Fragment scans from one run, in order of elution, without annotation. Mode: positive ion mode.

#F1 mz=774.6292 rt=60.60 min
<pre>
184.0398 [999]
184.9961 [159]
505.4261 [51]
</pre>

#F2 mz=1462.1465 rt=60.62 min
<pre>
339.2833 [101]
392.3054 [298]
393.3905 [137]
394.2743 [71]
449.3663 [97]
589.6523 [118]
590.8005 [136]
591.7222 [63]
712.6677 [59]
713.4733 [78]
730.7824 [483]
731.7227 [999]
732.7140 [379]
850.5769 [62]
851.4989 [53]
897.1147 [105]
980.2534 [115]
982.0126 [413]
982.7345 [299]
1050.6661 [106]
1321.0955 [73]
1406.1508 [82]
</pre>

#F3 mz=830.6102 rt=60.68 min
<pre>
91.0540 [43]
93.0697 [43]
119.0856 [47]
184.0735 [999]
185.0772 [156]
186.0778 [42]
348.3632 [113]
385.2740 [556]
446.3400 [160]
</pre>

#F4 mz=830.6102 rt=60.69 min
<pre>
184.0077 [47]
385.3127 [226]
446.3899 [999]
812.6992 [123]
</pre>

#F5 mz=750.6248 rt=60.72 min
<pre>
184.0735 [999]
185.0771 [253]
186.0779 [102]
</pre>

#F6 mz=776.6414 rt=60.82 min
<pre>
184.0358 [999]
185.0209 [201]
186.0016 [44]
652.7130 [373]
733.6354 [43]
</pre>

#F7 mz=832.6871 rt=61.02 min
<pre>
184.0282 [91]
415.3468 [51]
418.4169 [113]
444.3938 [45]
446.3859 [67]
447.4013 [96]
448.4369 [67]
633.6826 [154]
647.7462 [137]
691.7157 [999]
773.6649 [146]
774.7432 [45]
789.7231 [114]
803.4478 [54]
814.7991 [90]
</pre>

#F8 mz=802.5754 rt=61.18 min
<pre>
183.9998 [295]
442.3961 [80]
661.6812 [167]
679.6951 [77]
759.6292 [999]
</pre>

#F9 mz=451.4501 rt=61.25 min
<pre>
359.4013 [51]
377.3973 [153]
397.4334 [999]
</pre>

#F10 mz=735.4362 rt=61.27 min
<pre>
183.9406 [417]
184.9374 [48]
321.9706 [290]
361.3572 [378]
379.3319 [999]
589.5778 [90]
592.6052 [41]
593.5899 [147]
594.6884 [173]
611.5681 [184]
615.6029 [53]
637.6573 [114]
718.2267 [367]
</pre>

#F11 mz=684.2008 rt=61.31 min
<pre>
147.0659 [77]
149.0451 [259]
207.0327 [99]
221.0848 [429]
223.0641 [71]
225.0433 [252]
239.0956 [130]
266.9994 [89]
281.0518 [172]
285.0104 [159]
299.0622 [107]
341.0184 [999]
355.0706 [642]
359.0293 [693]
400.9853 [154]
418.9961 [45]
429.0893 [393]
475.0045 [74]
</pre>

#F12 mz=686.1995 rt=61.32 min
<pre>
149.0450 [448]
221.0846 [636]
222.0855 [157]
223.0804 [248]
225.0433 [364]
239.0954 [185]
281.0516 [216]
285.0097 [194]
299.0621 [158]
341.0181 [918]
342.0188 [501]
343.0160 [999]
355.0703 [571]
356.0711 [335]
357.0681 [649]
359.0290 [689]
360.0294 [363]
361.0264 [695]
402.9833 [201]
429.0892 [243]
430.0900 [172]
431.0870 [493]
</pre>

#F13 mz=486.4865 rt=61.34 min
<pre>
201.1746 [37]
224.2150 [23]
230.1891 [28]
232.2008 [23]
254.2687 [24]
281.0982 [26]
287.2961 [23]
314.1332 [35]
334.3263 [26]
355.2878 [36]
388.4219 [38]
398.4502 [23]
420.6827 [36]
429.3702 [46]
430.4403 [240]
431.4866 [40]
441.4608 [29]
454.3073 [52]
469.4310 [555]
470.3340 [25]
478.4842 [31]
486.4800 [999]
</pre>

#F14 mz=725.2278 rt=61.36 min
<pre>
361.2760 [271]
362.2897 [184]
364.2559 [999]
365.2709 [533]
386.3015 [46]
459.4336 [61]
578.6292 [40]
579.5832 [70]
584.6208 [48]
600.6192 [175]
601.5603 [158]
605.7226 [65]
627.6048 [275]
665.8911 [59]
666.5815 [351]
667.2355 [60]
681.5533 [623]
682.5913 [284]
706.6381 [200]
707.6168 [412]
708.6229 [43]
</pre>

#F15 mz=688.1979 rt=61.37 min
<pre>
149.0451 [355]
221.0849 [387]
223.0808 [333]
225.0437 [254]
227.0398 [212]
341.0183 [326]
342.0190 [445]
343.0161 [999]
344.0165 [432]
345.0136 [415]
355.0711 [217]
356.0706 [224]
357.0682 [673]
358.0693 [285]
359.0607 [291]
360.0301 [236]
361.0267 [746]
362.0270 [264]
363.0244 [310]
431.0873 [337]
432.0871 [223]
433.0864 [281]
</pre>

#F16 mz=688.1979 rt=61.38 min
<pre>
341.0717 [47]
342.0568 [56]
343.0572 [156]
344.0639 [69]
345.0551 [72]
355.1047 [66]
356.0974 [79]
357.0700 [204]
358.0912 [100]
359.0883 [105]
429.1661 [153]
430.1903 [263]
431.1436 [999]
432.1544 [625]
433.1373 [872]
</pre>

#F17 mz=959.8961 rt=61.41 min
<pre>
491.5447 [999]
796.7093 [92]
797.8466 [95]
798.9294 [47]
836.7055 [50]
837.6539 [73]
899.7150 [74]
900.7216 [86]
901.8431 [78]
923.9807 [46]
941.8890 [223]
942.8130 [98]
943.7316 [70]
</pre>

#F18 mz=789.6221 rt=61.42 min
<pre>
183.9942 [999]
184.9684 [114]
322.3160 [60]
</pre>

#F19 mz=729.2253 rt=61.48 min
<pre>
146.9820 [550]
228.7906 [203]
311.2603 [221]
337.2745 [285]
338.2802 [378]
339.2894 [999]
340.2942 [786]
378.8155 [201]
446.9649 [191]
536.6016 [248]
538.8912 [189]
545.5131 [222]
565.5469 [375]
670.8772 [177]
682.3088 [255]
710.8904 [194]
</pre>

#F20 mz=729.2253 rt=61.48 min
<pre>
337.2973 [69]
338.2963 [67]
339.3109 [156]
340.3905 [199]
364.2248 [106]
365.3995 [80]
390.2751 [999]
391.3440 [679]
392.3087 [547]
393.3163 [288]
455.5336 [53]
545.6519 [66]
557.6259 [46]
669.0369 [98]
669.7189 [524]
670.6536 [343]
671.7358 [131]
685.6287 [413]
686.6761 [133]
710.8248 [349]
711.6788 [649]
712.6687 [151]
</pre>

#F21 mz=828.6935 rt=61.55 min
<pre>
120.9663 [183]
164.0086 [234]
184.0735 [999]
335.3311 [69]
489.2381 [101]
665.5881 [46]
687.5692 [220]
785.5464 [235]
</pre>

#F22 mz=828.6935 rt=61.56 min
<pre>
184.0263 [97]
442.3720 [76]
629.6498 [59]
666.7646 [123]
687.6646 [146]
705.7013 [99]
785.6650 [999]
</pre>

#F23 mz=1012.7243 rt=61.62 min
<pre>
850.6754 [171]
851.6791 [88]
852.6842 [14]
1012.7288 [999]
</pre>

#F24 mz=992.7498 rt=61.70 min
<pre>
309.1449 [246]
358.3161 [143]
395.4351 [112]
623.6735 [125]
627.5848 [129]
631.6901 [185]
635.6973 [226]
649.4290 [326]
650.8359 [140]
668.6891 [108]
731.7809 [143]
774.4609 [105]
782.9141 [113]
788.6497 [119]
810.7589 [357]
918.8319 [120]
921.9764 [170]
932.8458 [375]
933.6826 [222]
934.6781 [305]
974.8705 [685]
975.7946 [999]
</pre>

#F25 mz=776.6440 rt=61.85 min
<pre>
184.0081 [999]
184.9767 [209]
185.9732 [58]
652.6776 [249]
</pre>

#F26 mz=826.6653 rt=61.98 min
<pre>
184.0017 [972]
184.9649 [68]
221.9319 [42]
627.6235 [265]
685.6429 [999]
725.5490 [84]
767.6717 [67]
783.6260 [42]
826.6633 [264]
</pre>

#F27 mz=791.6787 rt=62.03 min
<pre>
184.0112 [999]
185.0089 [186]
186.0137 [43]
606.6561 [304]
773.8328 [60]
791.6716 [61]
</pre>

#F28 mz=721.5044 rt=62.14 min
<pre>
184.0067 [999]
184.9640 [149]
213.1557 [59]
227.1458 [41]
395.4484 [110]
563.5706 [41]
579.8880 [51]
580.6848 [459]
597.6332 [47]
661.6849 [52]
663.6480 [56]
702.7275 [42]
703.7338 [175]
</pre>

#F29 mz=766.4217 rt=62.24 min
<pre>
95.0853 [49]
120.9662 [175]
146.9820 [211]
164.0086 [212]
184.0735 [999]
185.0773 [45]
279.2688 [65]
294.3158 [92]
295.3191 [88]
322.3466 [74]
323.3500 [78]
603.5779 [45]
625.5612 [51]
668.4747 [137]
707.4999 [103]
723.5300 [166]
</pre>

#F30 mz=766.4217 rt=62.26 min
<pre>
184.0728 [125]
406.2905 [46]
625.5958 [231]
641.6521 [53]
668.5491 [356]
707.5670 [706]
723.5872 [999]
748.8563 [58]
</pre>

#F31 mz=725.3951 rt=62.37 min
<pre>
333.3655 [276]
340.0335 [251]
351.3584 [999]
708.2838 [457]
</pre>

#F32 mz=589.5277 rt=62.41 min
<pre>
307.3218 [275]
435.3540 [44]
513.4399 [43]
515.5361 [76]
529.5233 [100]
530.4140 [44]
531.5437 [120]
532.4453 [43]
543.5993 [46]
553.5488 [102]
571.5877 [999]
572.4859 [257]
573.4635 [90]
</pre>

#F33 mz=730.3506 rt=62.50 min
<pre>
339.3528 [220]
364.3003 [185]
367.3292 [51]
392.3281 [999]
712.7159 [170]
</pre>

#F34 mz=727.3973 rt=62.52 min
<pre>
333.3953 [241]
335.4127 [127]
340.0788 [110]
341.0233 [81]
342.0252 [158]
364.3987 [249]
365.3795 [205]
366.3118 [61]
391.2742 [68]
453.5175 [122]
454.5426 [77]
552.6458 [84]
580.6702 [59]
586.7859 [70]
653.6882 [67]
667.5600 [241]
668.6728 [725]
669.7949 [124]
684.6660 [145]
708.8660 [205]
709.8877 [999]
710.5587 [524]
</pre>

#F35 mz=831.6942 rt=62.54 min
<pre>
184.0031 [999]
669.7145 [136]
690.6827 [50]
788.6175 [392]
813.7003 [374]
</pre>

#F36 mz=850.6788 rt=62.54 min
<pre>
125.0001 [67]
184.0736 [999]
850.6749 [385]
</pre>

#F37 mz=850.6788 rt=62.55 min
<pre>
183.9864 [214]
709.6525 [999]
790.6855 [138]
791.6614 [236]
</pre>

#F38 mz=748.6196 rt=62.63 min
<pre>
183.9993 [999]
364.2469 [57]
607.7083 [64]
</pre>

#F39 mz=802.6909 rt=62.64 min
<pre>
184.0371 [999]
184.9982 [149]
661.7407 [110]
759.6540 [94]
783.8547 [45]
784.8152 [117]
</pre>

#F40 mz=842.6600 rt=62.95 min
<pre>
183.9922 [999]
657.7183 [65]
731.3843 [48]
783.7193 [55]
787.4545 [848]
824.8284 [46]
</pre>

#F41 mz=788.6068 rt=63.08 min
<pre>
183.9818 [999]
603.5792 [96]
647.6473 [450]
732.3070 [77]
</pre>

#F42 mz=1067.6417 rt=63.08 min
<pre>
787.3322 [194]
843.3945 [899]
899.4575 [999]
955.5198 [942]
1011.5828 [164]
</pre>

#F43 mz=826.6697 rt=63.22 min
<pre>
184.0088 [999]
221.9071 [42]
627.5757 [316]
685.6550 [945]
725.5574 [85]
766.6844 [162]
767.6696 [638]
</pre>

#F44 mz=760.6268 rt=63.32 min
<pre>
184.0051 [191]
364.2865 [41]
365.2917 [51]
392.3284 [46]
393.3292 [61]
420.3294 [69]
421.3598 [112]
422.3611 [68]
619.6199 [999]
742.6539 [50]
</pre>

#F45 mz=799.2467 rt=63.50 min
<pre>
184.0153 [793]
591.7119 [61]
613.7596 [43]
616.7554 [60]
657.6722 [260]
658.6617 [87]
738.6937 [169]
739.6532 [999]
740.6486 [268]
755.7169 [117]
756.7664 [68]
780.7928 [92]
781.7811 [174]
</pre>

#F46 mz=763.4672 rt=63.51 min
<pre>
184.0310 [548]
281.0633 [179]
282.0548 [196]
283.0566 [336]
284.0557 [241]
285.0494 [111]
322.0468 [211]
389.4649 [428]
407.4342 [999]
431.1373 [154]
432.1429 [203]
433.1345 [133]
434.1257 [99]
505.1855 [172]
506.1961 [365]
507.2164 [270]
508.1948 [293]
621.7457 [303]
622.7340 [175]
665.7273 [110]
745.9169 [118]
746.5353 [194]
</pre>

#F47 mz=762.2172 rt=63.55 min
<pre>
147.0657 [48]
149.0450 [149]
151.0417 [50]
184.0735 [999]
185.0772 [136]
221.0846 [82]
223.0806 [56]
281.0513 [101]
282.0521 [79]
283.0486 [145]
284.0493 [48]
299.0620 [78]
300.0629 [51]
301.0595 [102]
341.0175 [50]
342.0187 [52]
343.0157 [112]
357.0676 [72]
361.0265 [81]
417.0356 [86]
418.0359 [48]
419.0333 [48]
</pre>

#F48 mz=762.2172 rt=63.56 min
<pre>
184.0310 [645]
281.0555 [500]
282.0652 [400]
283.0518 [796]
284.0387 [255]
285.0344 [186]
298.9922 [119]
301.0669 [154]
343.0436 [143]
357.1084 [136]
429.1461 [121]
430.1765 [148]
431.1566 [430]
432.1557 [235]
433.1392 [303]
504.2138 [205]
505.1796 [764]
506.2190 [497]
507.1733 [810]
619.7510 [118]
620.7145 [999]
621.6921 [305]
</pre>

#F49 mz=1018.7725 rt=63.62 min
<pre>
413.9628 [134]
496.6023 [388]
497.7004 [156]
522.5920 [245]
523.5963 [501]
676.6315 [155]
836.7466 [183]
837.9173 [124]
838.7403 [272]
856.5713 [800]
878.6082 [204]
930.7723 [129]
931.5713 [145]
933.7186 [127]
942.7783 [130]
944.8964 [178]
958.7410 [390]
959.7906 [229]
960.7183 [765]
962.8714 [203]
1000.7955 [999]
1001.6819 [295]
</pre>

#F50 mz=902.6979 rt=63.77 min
<pre>
183.9900 [999]
592.6423 [88]
719.8512 [48]
761.7447 [420]
841.7216 [58]
842.7235 [309]
843.7092 [193]
844.7958 [52]
884.0979 [44]
884.9609 [82]
885.8289 [41]
</pre>

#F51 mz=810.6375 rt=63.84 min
<pre>
337.3054 [138]
390.3354 [53]
392.3333 [232]
418.3692 [55]
419.3896 [106]
446.3788 [88]
448.4452 [87]
449.4270 [136]
450.4296 [73]
472.4275 [146]
474.4204 [999]
627.6923 [69]
630.6848 [105]
648.7520 [42]
669.6931 [972]
750.7089 [94]
751.6352 [538]
766.6684 [55]
792.7203 [198]
</pre>

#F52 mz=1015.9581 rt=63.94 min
<pre>
455.3539 [160]
518.5948 [158]
519.5127 [259]
520.5650 [185]
552.5187 [134]
708.0393 [214]
708.7800 [194]
758.3975 [138]
775.3357 [143]
838.7346 [178]
859.8343 [222]
869.9243 [155]
893.5071 [147]
928.0804 [146]
941.8702 [217]
954.1827 [232]
955.9060 [696]
956.6882 [215]
957.7820 [354]
981.0435 [176]
997.9141 [999]
998.8390 [204]
</pre>

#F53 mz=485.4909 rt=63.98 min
<pre>
149.0404 [62]
253.0157 [68]
281.0308 [65]
293.2474 [78]
295.1871 [87]
313.2480 [96]
353.3180 [91]
359.2532 [66]
387.3855 [61]
402.7487 [66]
411.2528 [215]
412.2222 [61]
425.3530 [281]
426.4533 [60]
427.2868 [213]
428.0811 [68]
429.3691 [144]
439.3752 [97]
449.5092 [134]
457.4634 [70]
467.4488 [999]
468.3884 [458]
</pre>

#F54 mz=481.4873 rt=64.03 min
<pre>
111.1276 [60]
123.0942 [47]
125.0623 [60]
139.1774 [47]
149.1138 [46]
153.1184 [40]
163.1630 [49]
167.1353 [51]
177.2296 [57]
191.2329 [47]
195.2067 [47]
209.2233 [48]
210.1919 [48]
223.2646 [43]
224.2197 [45]
251.2657 [42]
252.2575 [59]
266.3044 [43]
280.3166 [58]
308.3828 [46]
322.3998 [40]
427.4830 [999]
</pre>

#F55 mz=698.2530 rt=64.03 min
<pre>
147.0658 [133]
149.0450 [446]
167.0557 [50]
207.0325 [196]
209.0108 [43]
221.0846 [999]
225.0431 [557]
239.0953 [283]
281.0514 [381]
295.1035 [336]
299.0617 [263]
311.2947 [79]
312.2992 [66]
355.0695 [91]
369.1220 [135]
679.6827 [61]
</pre>

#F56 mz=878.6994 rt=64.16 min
<pre>
183.9722 [999]
592.5395 [41]
736.8752 [76]
737.7056 [949]
818.7784 [56]
819.6788 [128]
</pre>

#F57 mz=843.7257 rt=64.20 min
<pre>
183.9921 [999]
825.7245 [162]
</pre>

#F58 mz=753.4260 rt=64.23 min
<pre>
340.0479 [229]
361.4169 [352]
379.4189 [999]
735.3298 [45]
736.3922 [280]
</pre>

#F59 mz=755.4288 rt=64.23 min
<pre>
340.0101 [230]
341.0800 [112]
342.0602 [162]
361.4305 [419]
363.4322 [231]
379.3635 [999]
380.4242 [507]
381.4168 [978]
695.5339 [97]
696.6895 [130]
711.6324 [76]
736.0762 [61]
736.8405 [69]
738.2626 [954]
</pre>

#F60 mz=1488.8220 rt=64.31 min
<pre>
490.2708 [252]
606.4229 [197]
618.4948 [503]
715.5862 [180]
745.7374 [457]
807.0802 [318]
827.6948 [154]
880.8468 [282]
892.6350 [423]
913.6213 [150]
915.5265 [425]
938.6406 [350]
980.0166 [565]
1031.0331 [536]
1221.4886 [78]
1329.3881 [139]
1389.2053 [213]
1429.8003 [379]
1447.3020 [172]
1450.5280 [442]
1471.2782 [999]
1472.2148 [175]
</pre>

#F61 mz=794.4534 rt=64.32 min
<pre>
120.9662 [51]
146.9820 [119]
164.0086 [84]
184.0735 [999]
735.5301 [113]
751.5614 [92]
</pre>

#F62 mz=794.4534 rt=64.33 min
<pre>
184.0430 [254]
427.4249 [41]
647.7876 [58]
653.6807 [228]
669.7390 [83]
670.7215 [64]
671.7090 [43]
734.7556 [84]
735.6526 [999]
751.6989 [658]
776.8340 [68]
</pre>

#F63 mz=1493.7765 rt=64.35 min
<pre>
621.5946 [255]
854.6278 [223]
871.4550 [203]
872.2915 [157]
875.4119 [174]
877.7218 [556]
878.5931 [180]
891.6172 [797]
893.4575 [278]
895.5879 [397]
896.2137 [155]
901.6104 [167]
903.5240 [144]
919.4309 [159]
921.4462 [196]
1091.1719 [212]
1305.3131 [308]
1379.6189 [213]
1433.1404 [301]
1445.6396 [187]
1450.3834 [147]
1476.1290 [999]
</pre>

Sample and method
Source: Homo sapiens
Acquired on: LTQ Orbitrap Velos
Study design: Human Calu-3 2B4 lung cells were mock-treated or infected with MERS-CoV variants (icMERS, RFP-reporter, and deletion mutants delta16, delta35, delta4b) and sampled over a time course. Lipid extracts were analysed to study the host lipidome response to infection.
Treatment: mock infection
Material: Calu-3 2B4 cells
Time: 12 hours
Method: lipidomics, positive mode
Data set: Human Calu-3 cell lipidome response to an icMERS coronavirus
